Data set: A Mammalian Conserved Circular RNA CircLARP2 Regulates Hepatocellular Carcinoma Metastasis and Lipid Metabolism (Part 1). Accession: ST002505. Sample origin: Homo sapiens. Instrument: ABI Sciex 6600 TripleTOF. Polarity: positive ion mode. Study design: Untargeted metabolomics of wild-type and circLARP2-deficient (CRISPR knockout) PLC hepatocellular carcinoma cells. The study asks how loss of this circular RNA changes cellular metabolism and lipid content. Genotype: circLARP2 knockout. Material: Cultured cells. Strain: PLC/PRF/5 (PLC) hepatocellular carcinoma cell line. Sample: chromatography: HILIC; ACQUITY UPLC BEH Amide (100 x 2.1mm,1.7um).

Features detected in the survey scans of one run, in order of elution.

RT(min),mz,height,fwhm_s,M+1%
12.01,826.6265,5.2e6,8,56
12.01,1586.2084,4.9e6,9,141
12.01,837.6861,4.4e6,8,73
12.01,613.5538,4.3e6,13,53
12.01,640.6221,4.1e6,7,49
12.01,1542.1744,2.9e6,6,-
12.01,1544.1748,2.7e6,6,57
12.01,954.7193,1.9e6,5,-
12.02,1359.8469,2.3e7,8,70
12.02,1518.1441,2.2e7,7,81
12.02,764.6366,1.1e7,6,55
12.02,1500.1331,7.1e6,6,90
12.02,782.6481,7.0e6,8,59
12.02,1560.1912,6.6e6,10,116
12.02,1340.8739,3.7e6,8,-
12.02,1494.9383,3.2e6,7,-
12.02,784.5189,2.8e6,9,73
12.02,853.6485,2.3e6,8,-
12.02,706.5365,2.3e6,19,-
12.03,1514.1094,7.4e6,8,102
12.03,719.5757,5.8e6,29,-
12.03,643.5651,2.9e6,7,53
12.03,1489.1368,2.9e6,5,64
12.03,773.6517,2.8e6,5,-
12.03,1506.1497,2.7e6,8,67
12.04,1134.7851,5.4e6,7,67
12.04,341.3043,3.1e6,7,-
12.04,1116.7743,3.1e6,7,64
12.04,847.6850,3.0e6,13,-
12.04,1568.1702,2.3e6,5,95
12.04,664.4554,2.2e6,24,-
12.04,1557.2212,2.1e6,9,117
12.05,784.5823,1.3e7,9,46
12.05,630.6169,6.5e6,7,49
12.05,1319.8544,3.9e6,7,84
12.05,681.5803,3.3e6,11,43
12.05,1354.8910,3.1e6,7,63
12.05,688.5495,2.7e6,7,56
12.05,310.3095,2.2e6,10,-
12.05,378.2759,2.1e6,11,-
12.05,369.3506,2.1e6,11,-
12.05,806.6415,2.1e6,25,-
12.05,262.2523,1.8e6,10,-
12.07,738.6223,1.5e7,7,47
12.07,874.6649,1.3e7,9,52
12.07,822.5978,1.1e7,10,48
12.07,756.6327,9.6e6,6,46
12.07,890.6612,7.6e6,9,68
12.07,1462.1184,7.1e6,8,98
12.07,576.5696,6.4e6,7,47
12.07,1548.1932,5.8e6,9,-
12.07,575.5370,4.6e6,10,52
12.07,600.5702,4.5e6,6,43
12.07,1542.1510,3.4e6,5,-
12.07,1594.2101,2.9e6,7,104
12.07,1526.1482,2.7e6,8,74
12.07,1533.2044,2.4e6,9,-
12.07,555.4905,2.3e6,5,-
12.08,1490.9040,1.4e7,8,91
12.08,796.5824,1.4e7,7,50
12.08,574.5546,1.0e7,6,39
12.08,785.6220,5.4e6,7,-
12.08,1450.9119,5.2e6,8,112
12.08,655.5646,4.9e6,7,45
12.08,703.5736,3.2e6,15,53
12.08,1488.1359,2.2e6,6,-
12.08,707.5384,2.0e6,12,-
12.09,1485.9485,8.4e6,7,94
12.09,592.5646,3.6e6,6,-
12.09,685.5536,2.0e6,6,-
12.12,1311.8488,1.3e7,7,75
12.12,1513.9822,3.1e6,8,93
12.13,867.6646,2.7e7,10,34
12.13,1333.8309,9.6e6,7,73
12.13,958.7168,8.0e6,6,66
12.13,940.7068,4.3e6,8,87
12.13,520.5076,2.3e6,53,-
12.13,366.1384,2.2e6,6,-
12.13,1493.9131,1.9e6,5,-
12.13,604.6005,1.9e6,11,-
12.14,825.6536,2.2e7,20,27
12.14,718.5706,1.1e7,29,-
12.14,808.6641,7.6e6,6,51
12.14,616.6013,4.8e6,6,56
12.14,833.6998,4.4e6,11,-
12.14,980.6988,3.6e6,6,69
12.14,629.6047,2.8e6,5,-
12.14,1586.2348,2.4e6,5,-
12.14,888.6439,1.8e6,12,-
12.15,1266.8465,9.8e6,6,43
12.15,385.2727,8.1e6,9,33
12.15,769.5895,7.7e6,11,-
12.15,790.6555,7.3e6,7,56
12.15,818.6409,7.1e6,6,62
12.15,837.6179,6.9e6,6,-
12.15,990.7423,5.7e6,6,57
12.15,870.6329,5.7e6,8,61
12.15,831.6524,5.4e6,13,-
12.15,642.5442,4.7e6,6,33
12.15,794.6858,4.0e6,6,-
